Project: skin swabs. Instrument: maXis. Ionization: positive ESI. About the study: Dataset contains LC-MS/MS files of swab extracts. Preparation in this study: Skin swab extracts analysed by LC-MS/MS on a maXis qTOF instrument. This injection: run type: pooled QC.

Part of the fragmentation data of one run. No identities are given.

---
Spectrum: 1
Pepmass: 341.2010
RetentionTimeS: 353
mz: [187.107, 191.099, 221.807, 253.139, 264.127, 275.228, 293.122, 293.206, 323.202, 323.263, 324.226, 339.182]
intensity: [25, 35, 13, 34, 43, 23, 25, 26, 100, 40, 33, 33]

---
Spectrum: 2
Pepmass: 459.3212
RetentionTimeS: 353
mz: [114.097, 149.137, 163.109, 169.102, 195.122, 207.120, 227.197, 250.107, 255.141, 255.977, 257.227, 271.110, 277.104, 285.218, 297.216, 311.111, 317.166, 329.248, 351.111, 358.204, 363.321, 393.223, 394.140, 407.180, 419.177, 434.186, 439.421, 457.081]
intensity: [40, 39, 40, 37, 54, 50, 38, 71, 35, 40, 41, 52, 43, 34, 39, 36, 48, 35, 35, 56, 100, 61, 41, 41, 48, 50, 66, 35]

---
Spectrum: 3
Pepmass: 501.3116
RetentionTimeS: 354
mz: [111.079, 127.075, 158.107, 176.147, 177.096, 185.077, 187.146, 189.167, 196.004, 213.146, 219.174, 228.120, 241.148, 250.157, 262.191, 277.192, 323.268, 407.338, 409.308, 409.337, 410.311, 413.300, 437.308, 455.316, 469.302, 478.274, 498.416, 501.319]
intensity: [14, 12, 12, 13, 10, 10, 28, 10, 10, 13, 10, 15, 13, 10, 12, 12, 10, 13, 20, 13, 14, 22, 12, 27, 10, 13, 13, 100]

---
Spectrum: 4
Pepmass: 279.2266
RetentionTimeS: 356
mz: [81.071, 95.084, 109.101, 121.104, 133.097, 137.133, 149.129, 149.846, 150.139, 159.119, 173.136, 239.070, 243.217, 251.050, 261.221]
intensity: [64, 69, 47, 54, 56, 59, 47, 26, 64, 100, 50, 60, 59, 50, 85]

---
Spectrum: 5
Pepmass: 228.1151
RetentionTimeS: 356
mz: [95.085, 103.075, 118.937, 129.094, 146.967, 163.147, 175.148, 183.178, 187.176, 213.025]
intensity: [82, 100, 17, 64, 38, 73, 63, 55, 82, 61]

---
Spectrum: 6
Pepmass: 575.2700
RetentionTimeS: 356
mz: [95.051, 95.088, 133.087, 153.048, 169.082, 177.125, 193.128, 221.139, 229.192, 281.176, 319.231, 344.210, 353.139, 384.287, 431.276, 433.289, 452.388, 456.338, 495.398, 496.416, 545.008, 550.455, 555.433, 556.082, 556.411, 558.066, 572.408, 573.337]
intensity: [34, 31, 43, 28, 35, 29, 42, 100, 32, 30, 54, 26, 45, 45, 29, 28, 52, 53, 58, 33, 39, 36, 36, 26, 43, 27, 39, 42]

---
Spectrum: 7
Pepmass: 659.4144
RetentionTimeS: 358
mz: [147.101, 163.997, 194.127, 217.125, 279.239, 317.787, 319.220, 324.246, 338.271, 341.006, 341.208, 341.323, 342.213, 343.224, 353.225, 375.179, 382.237, 383.240, 385.220, 453.385, 561.397, 562.392, 563.408, 611.480, 640.096, 656.104, 656.371, 657.365]
intensity: [3, 4, 4, 4, 3, 5, 3, 4, 4, 4, 100, 5, 27, 4, 4, 4, 8, 4, 3, 5, 34, 11, 4, 4, 4, 5, 4, 6]

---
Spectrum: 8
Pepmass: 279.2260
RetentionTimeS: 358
mz: [81.071, 95.080, 109.103, 121.097, 123.131, 135.114, 136.117, 137.128, 138.135, 151.131, 151.156, 173.137, 195.132, 207.988, 219.208, 233.128, 238.129, 240.231, 245.213]
intensity: [61, 71, 70, 72, 46, 60, 45, 94, 59, 45, 10, 100, 60, 45, 35, 39, 66, 41, 36]

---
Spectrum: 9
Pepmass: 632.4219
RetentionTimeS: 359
mz: [133.078, 175.096, 206.059, 241.231, 242.236, 262.121, 295.170, 311.260, 359.203, 379.309, 393.292, 427.316, 429.306, 451.122, 485.850, 509.291, 538.985, 542.009, 549.309, 551.332, 574.046, 587.244, 587.462, 612.462, 613.463, 617.432, 630.427, 630.494]
intensity: [52, 40, 60, 100, 79, 59, 40, 67, 59, 42, 40, 44, 46, 42, 52, 60, 52, 45, 43, 41, 42, 48, 42, 77, 84, 47, 40, 45]

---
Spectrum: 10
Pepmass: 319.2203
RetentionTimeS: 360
mz: [107.083, 120.088, 121.100, 123.114, 149.126, 173.135, 188.119, 189.129, 190.169, 191.145, 193.123, 195.125, 203.182, 205.122, 215.174, 217.163, 243.138, 243.175, 243.209, 245.222, 255.213, 256.217, 273.221, 274.220, 279.153, 301.218, 302.225, 315.186]
intensity: [22, 15, 17, 23, 20, 22, 20, 15, 15, 41, 22, 22, 19, 21, 19, 24, 18, 15, 23, 33, 56, 41, 100, 48, 15, 43, 15, 18]

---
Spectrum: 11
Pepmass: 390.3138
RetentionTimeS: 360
mz: [212.238, 240.233, 241.233, 311.255, 362.325]
intensity: [3, 100, 18, 9, 4]

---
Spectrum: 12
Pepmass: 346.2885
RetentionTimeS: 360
mz: [212.235, 240.233, 241.237, 318.300]
intensity: [9, 100, 18, 10]

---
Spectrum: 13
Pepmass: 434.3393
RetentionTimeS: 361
mz: [212.240, 240.232, 241.235, 242.239, 355.281, 390.318]
intensity: [4, 100, 16, 4, 7, 7]

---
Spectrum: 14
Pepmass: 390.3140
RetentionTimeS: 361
mz: [212.239, 240.232, 241.234, 311.259, 362.329]
intensity: [7, 100, 19, 7, 3]

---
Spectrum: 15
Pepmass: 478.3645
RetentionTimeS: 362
mz: [212.238, 240.232, 241.235, 434.347, 450.380]
intensity: [3, 100, 16, 8, 5]

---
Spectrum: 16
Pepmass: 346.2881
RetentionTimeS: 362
mz: [212.237, 240.231, 241.235, 242.236, 318.302, 319.310]
intensity: [8, 100, 11, 4, 11, 5]

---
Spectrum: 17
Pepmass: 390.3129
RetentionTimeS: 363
mz: [212.239, 240.233, 240.280, 241.026, 241.233, 259.227, 261.171, 304.064, 311.253, 312.257, 312.286, 329.046, 346.296, 362.320]
intensity: [8, 100, 9, 4, 10, 4, 3, 5, 26, 5, 5, 3, 6, 6]

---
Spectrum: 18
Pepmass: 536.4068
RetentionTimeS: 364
mz: [254.248, 255.250, 492.392, 536.412]
intensity: [100, 20, 8, 26]

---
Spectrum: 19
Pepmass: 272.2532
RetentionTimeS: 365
mz: [95.086, 110.107, 127.114, 137.133, 159.122, 185.153, 186.129, 190.075, 253.222, 254.226, 254.251, 255.234, 270.319]
intensity: [19, 20, 18, 23, 22, 29, 15, 16, 27, 11, 46, 100, 79]

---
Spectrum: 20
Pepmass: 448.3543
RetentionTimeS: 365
mz: [254.247, 255.250, 404.335, 448.359]
intensity: [100, 22, 7, 21]

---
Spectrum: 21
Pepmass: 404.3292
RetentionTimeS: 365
mz: [254.248, 255.251, 404.332]
intensity: [100, 15, 17]

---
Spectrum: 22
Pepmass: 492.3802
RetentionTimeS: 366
mz: [155.052, 207.192, 213.235, 254.248, 255.249, 256.252, 294.112, 355.277, 371.243, 389.254, 394.336, 407.226, 410.137, 410.306, 418.263, 448.365, 449.369, 450.379, 451.207, 478.362, 492.388]
intensity: [3, 5, 3, 100, 13, 4, 3, 3, 4, 4, 3, 3, 4, 3, 4, 11, 4, 7, 16, 5, 25]

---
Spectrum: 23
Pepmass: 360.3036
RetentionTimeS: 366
mz: [106.039, 253.208, 254.248, 269.244, 273.219, 313.209, 317.187, 358.265, 358.358, 360.309]
intensity: [7, 9, 100, 15, 9, 8, 8, 10, 8, 47]

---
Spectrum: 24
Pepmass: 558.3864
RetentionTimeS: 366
mz: [131.105, 133.087, 165.080, 177.126, 178.963, 223.158, 233.190, 263.191, 275.198, 305.157, 309.277, 350.143, 353.204, 361.290, 365.277, 371.167, 427.304, 429.314, 451.225, 452.213, 455.930, 475.285, 480.372, 495.217, 506.231, 540.416, 555.314, 556.433]
intensity: [64, 58, 31, 44, 38, 42, 68, 59, 36, 100, 55, 46, 41, 34, 37, 35, 39, 31, 32, 36, 32, 36, 46, 34, 36, 37, 38, 77]

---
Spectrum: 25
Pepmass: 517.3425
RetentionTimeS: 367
mz: [89.079, 121.066, 195.135, 201.170, 203.181, 223.168, 235.168, 237.184, 261.194, 306.226, 411.337, 412.331, 421.364, 425.340, 426.347, 439.330, 453.342, 457.332, 458.332, 463.285, 468.807, 471.350, 472.349, 499.339, 500.367, 514.371, 515.349, 515.374]
intensity: [21, 20, 45, 38, 28, 25, 25, 32, 24, 20, 19, 39, 35, 32, 26, 28, 23, 98, 33, 22, 18, 100, 32, 29, 20, 53, 41, 31]

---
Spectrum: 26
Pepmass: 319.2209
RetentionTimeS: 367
mz: [97.099, 151.110, 161.063, 161.134, 185.125, 189.161, 199.146, 200.155, 201.171, 215.175, 217.154, 219.141, 220.844, 245.157, 246.225, 249.147, 255.217, 257.227, 263.168, 264.165, 273.216, 274.219, 277.217, 283.214, 301.215, 302.240, 317.200, 317.703]
intensity: [35, 18, 36, 49, 25, 30, 52, 25, 67, 38, 80, 38, 35, 26, 28, 30, 100, 88, 83, 43, 68, 39, 51, 27, 41, 29, 66, 46]

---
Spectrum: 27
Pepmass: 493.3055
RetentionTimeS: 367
mz: [177.124, 187.153, 189.048, 225.148, 239.173, 249.163, 254.247, 258.193, 303.162, 337.222, 345.235, 369.247, 389.256, 415.268, 419.187, 422.227, 429.292, 435.235, 446.281, 446.786, 449.330, 451.208, 452.212, 462.271, 477.303, 478.366, 486.317, 490.316]
intensity: [27, 24, 31, 31, 36, 23, 26, 29, 20, 22, 29, 25, 61, 31, 23, 24, 23, 21, 27, 33, 26, 100, 34, 23, 29, 26, 30, 22]

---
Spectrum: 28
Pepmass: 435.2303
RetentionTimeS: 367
mz: [133.084, 165.092, 171.067, 209.116, 229.134, 240.238, 279.092, 294.202, 329.129, 355.185, 355.281, 356.147, 356.288, 357.295, 395.161, 395.327, 411.163]
intensity: [7, 5, 4, 5, 5, 4, 4, 5, 3, 5, 100, 5, 31, 4, 4, 4, 3]

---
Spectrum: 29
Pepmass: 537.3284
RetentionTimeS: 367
mz: [103.070, 113.960, 133.083, 185.084, 187.149, 205.148, 215.198, 221.122, 227.132, 228.124, 269.003, 297.185, 394.320, 398.284, 399.295, 454.251, 481.176, 490.311, 490.814, 493.328, 494.328, 495.231, 495.375, 501.358, 523.409, 534.366, 535.301, 535.808]
intensity: [27, 22, 22, 31, 26, 25, 33, 27, 25, 35, 21, 26, 24, 26, 24, 23, 35, 36, 21, 100, 64, 45, 23, 23, 22, 39, 24, 26]

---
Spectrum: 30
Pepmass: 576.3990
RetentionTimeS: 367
mz: [133.084, 144.110, 175.131, 177.121, 191.121, 193.046, 205.159, 221.144, 235.143, 279.196, 302.783, 349.717, 354.229, 371.201, 375.295, 428.267, 428.326, 431.247, 450.256, 451.226, 452.397, 455.325, 459.325, 463.208, 491.335, 533.311, 559.363, 560.387]
intensity: [98, 52, 95, 100, 60, 53, 71, 58, 43, 78, 85, 67, 60, 51, 76, 54, 43, 56, 54, 62, 68, 54, 46, 43, 44, 57, 48, 67]

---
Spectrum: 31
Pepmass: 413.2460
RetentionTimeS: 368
mz: [89.059, 107.074, 113.136, 119.083, 133.084, 151.096, 152.100, 183.208, 189.110, 209.121, 232.058, 295.256, 319.177, 328.176, 333.301, 333.378, 334.298, 335.300, 337.208, 343.222, 351.273, 355.215, 357.196, 394.353, 411.273]
intensity: [9, 5, 5, 5, 5, 45, 17, 4, 4, 5, 4, 5, 4, 5, 100, 4, 8, 6, 5, 4, 5, 4, 3, 4, 3]

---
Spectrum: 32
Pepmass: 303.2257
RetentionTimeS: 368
mz: [95.087, 105.074, 133.102, 147.122, 159.120, 171.121, 173.130, 179.108, 193.125, 199.151, 201.167, 205.121, 212.231, 240.233, 255.213, 256.214, 257.228, 258.229, 259.244, 283.126, 285.242, 301.228]
intensity: [34, 20, 19, 45, 29, 20, 18, 23, 84, 19, 32, 22, 30, 12, 51, 58, 100, 36, 50, 28, 17, 49]

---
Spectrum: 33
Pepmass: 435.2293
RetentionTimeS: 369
mz: [121.064, 228.119, 233.015, 248.183, 293.158, 311.252, 329.173, 352.188, 354.187, 355.283, 356.292, 357.292, 369.323, 376.302, 418.107, 433.222]
intensity: [5, 6, 4, 4, 4, 4, 3, 4, 3, 100, 11, 6, 4, 4, 3, 4]

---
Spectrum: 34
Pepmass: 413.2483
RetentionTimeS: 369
mz: [89.059, 111.120, 125.129, 133.090, 140.148, 151.096, 152.105, 171.129, 177.115, 263.231, 287.049, 319.302, 324.203, 333.300, 334.309, 336.308, 338.219, 371.166, 394.312, 395.256, 396.425, 411.149, 411.293]
intensity: [14, 6, 7, 5, 3, 46, 9, 4, 6, 5, 5, 6, 4, 100, 14, 4, 4, 4, 4, 4, 3, 4, 5]

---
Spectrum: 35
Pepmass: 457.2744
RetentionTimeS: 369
mz: [81.077, 85.100, 89.059, 113.134, 121.101, 127.148, 135.978, 142.935, 151.096, 171.174, 193.123, 193.158, 195.124, 223.172, 231.179, 253.253, 276.079, 285.173, 314.284, 372.195, 375.151, 377.327, 378.330, 379.331, 379.369, 417.083, 440.342, 455.318]
intensity: [3, 4, 5, 4, 4, 4, 4, 3, 9, 3, 3, 4, 23, 3, 4, 4, 3, 3, 4, 4, 3, 100, 21, 5, 4, 4, 4, 4]

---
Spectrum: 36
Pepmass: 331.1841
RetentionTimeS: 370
mz: [91.054, 97.106, 136.117, 137.144, 151.098, 153.002, 157.066, 158.101, 173.063, 177.016, 187.153, 199.078, 203.105, 203.135, 212.234, 213.135, 215.143, 226.250, 229.122, 230.124, 240.268, 242.133, 312.111, 313.179, 329.197, 329.250]
intensity: [29, 31, 7, 37, 75, 21, 25, 27, 27, 30, 17, 39, 37, 4, 21, 32, 22, 17, 18, 13, 100, 21, 35, 7, 19, 24]

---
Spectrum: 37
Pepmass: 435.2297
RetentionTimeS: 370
mz: [219.125, 221.139, 225.156, 228.125, 240.232, 244.163, 256.082, 261.151, 269.187, 277.010, 317.213, 325.206, 333.173, 341.275, 343.140, 351.816, 355.283, 356.231, 356.288, 358.230, 367.219, 376.216, 406.262, 421.240, 433.303]
intensity: [5, 7, 3, 14, 3, 4, 7, 4, 5, 5, 4, 6, 5, 9, 4, 4, 100, 8, 20, 5, 4, 5, 5, 6, 8]

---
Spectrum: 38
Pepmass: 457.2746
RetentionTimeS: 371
mz: [99.118, 127.000, 149.129, 178.112, 195.125, 205.146, 221.149, 231.189, 292.197, 319.296, 373.196, 377.328, 378.330, 396.166, 417.033, 455.289]
intensity: [4, 3, 3, 5, 21, 3, 4, 3, 4, 5, 4, 100, 24, 4, 3, 4]

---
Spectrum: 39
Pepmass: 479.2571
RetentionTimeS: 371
mz: [225.151, 240.229, 355.279, 356.290, 399.308, 399.382, 400.310, 401.309, 435.238, 437.187, 479.264]
intensity: [4, 4, 5, 5, 100, 4, 13, 4, 3, 13, 6]

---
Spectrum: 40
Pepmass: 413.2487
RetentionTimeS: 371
mz: [89.059, 90.094, 117.089, 119.085, 135.077, 151.096, 177.129, 213.036, 233.184, 311.242, 319.284, 319.337, 333.299, 334.303, 336.307, 393.125, 397.190, 397.309, 411.232]
intensity: [9, 10, 8, 11, 4, 48, 7, 8, 5, 6, 17, 6, 100, 16, 6, 12, 7, 6, 4]

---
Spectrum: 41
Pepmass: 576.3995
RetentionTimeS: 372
mz: [133.086, 159.024, 175.125, 225.150, 233.192, 235.112, 257.030, 277.218, 278.214, 279.224, 296.160, 319.235, 349.188, 393.183, 399.301, 415.741, 423.376, 428.327, 475.923, 479.285, 481.248, 489.301, 501.239, 552.326, 557.811, 559.386, 560.350, 573.395]
intensity: [59, 32, 30, 28, 28, 26, 41, 58, 26, 34, 27, 40, 26, 24, 29, 27, 30, 37, 32, 28, 31, 31, 27, 26, 33, 100, 25, 47]

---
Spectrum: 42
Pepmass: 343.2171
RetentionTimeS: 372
mz: [163.076, 164.080, 226.217, 228.128, 241.240, 267.905, 282.293, 295.171, 301.098, 325.214, 325.257, 326.220, 341.188, 343.221]
intensity: [16, 14, 20, 25, 11, 9, 11, 12, 11, 59, 6, 18, 20, 100]

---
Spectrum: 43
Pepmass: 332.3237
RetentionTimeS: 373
mz: [91.054, 107.083, 133.081, 136.111, 165.069, 172.107, 179.036, 197.041, 203.113, 241.268, 244.851, 253.220, 289.209]
intensity: [37, 34, 50, 100, 39, 20, 43, 31, 58, 93, 28, 46, 37]

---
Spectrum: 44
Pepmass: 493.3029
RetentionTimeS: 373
mz: [142.984, 158.988, 163.074, 194.018, 229.224, 239.161, 240.172, 240.230, 241.229, 251.071, 254.226, 287.253, 293.142, 314.280, 333.295, 365.147, 371.245, 372.247, 373.210, 399.323, 414.329, 419.022, 421.215, 451.204, 452.157, 452.202, 457.083, 459.809]
intensity: [32, 26, 32, 20, 23, 51, 25, 24, 42, 24, 20, 29, 22, 25, 20, 38, 22, 24, 26, 20, 22, 26, 30, 100, 21, 41, 20, 21]

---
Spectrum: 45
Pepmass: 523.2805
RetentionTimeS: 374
mz: [385.293, 399.308, 400.319, 443.335, 444.340, 445.346, 479.264, 479.297, 482.216]
intensity: [6, 23, 5, 100, 26, 3, 4, 4, 4]

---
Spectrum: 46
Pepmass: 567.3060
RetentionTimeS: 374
mz: [385.291, 443.338, 444.339, 466.378, 485.343, 487.292, 487.359, 488.362, 489.374]
intensity: [3, 34, 13, 3, 3, 3, 100, 32, 4]

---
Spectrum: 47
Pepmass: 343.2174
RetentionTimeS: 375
mz: [114.060, 267.145, 299.272, 325.217, 326.216, 326.270, 341.205]
intensity: [7, 5, 6, 100, 33, 7, 6]

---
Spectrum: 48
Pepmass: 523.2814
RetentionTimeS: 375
mz: [385.295, 399.309, 400.315, 443.334, 444.338, 445.339]
intensity: [4, 13, 6, 100, 19, 4]

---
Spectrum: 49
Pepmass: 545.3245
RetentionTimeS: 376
mz: [115.079, 133.092, 173.132, 177.112, 195.121, 226.100, 228.124, 271.270, 283.172, 333.243, 339.161, 423.384, 429.319, 442.201, 458.097, 465.340, 465.379, 465.465, 466.384, 467.418, 487.229, 488.235, 500.356, 501.254, 527.361, 531.349, 537.863, 543.298]
intensity: [7, 11, 10, 10, 8, 11, 40, 8, 32, 8, 9, 8, 8, 8, 9, 20, 100, 12, 30, 7, 10, 9, 7, 8, 8, 8, 9, 12]

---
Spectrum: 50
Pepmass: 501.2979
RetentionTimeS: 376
mz: [89.062, 105.069, 113.136, 133.086, 177.112, 195.117, 227.198, 231.135, 239.146, 240.156, 251.016, 257.249, 275.237, 295.111, 304.251, 381.160, 381.299, 400.159, 407.334, 421.354, 422.351, 422.384, 423.215, 424.101, 424.361, 437.321, 494.275, 499.350]
intensity: [6, 6, 5, 24, 11, 5, 8, 6, 14, 6, 6, 5, 7, 5, 6, 5, 6, 8, 12, 100, 30, 7, 6, 7, 12, 7, 5, 7]

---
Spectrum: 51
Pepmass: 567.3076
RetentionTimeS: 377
mz: [431.245, 443.330, 444.340, 487.362, 488.364, 489.367]
intensity: [3, 33, 11, 100, 33, 6]
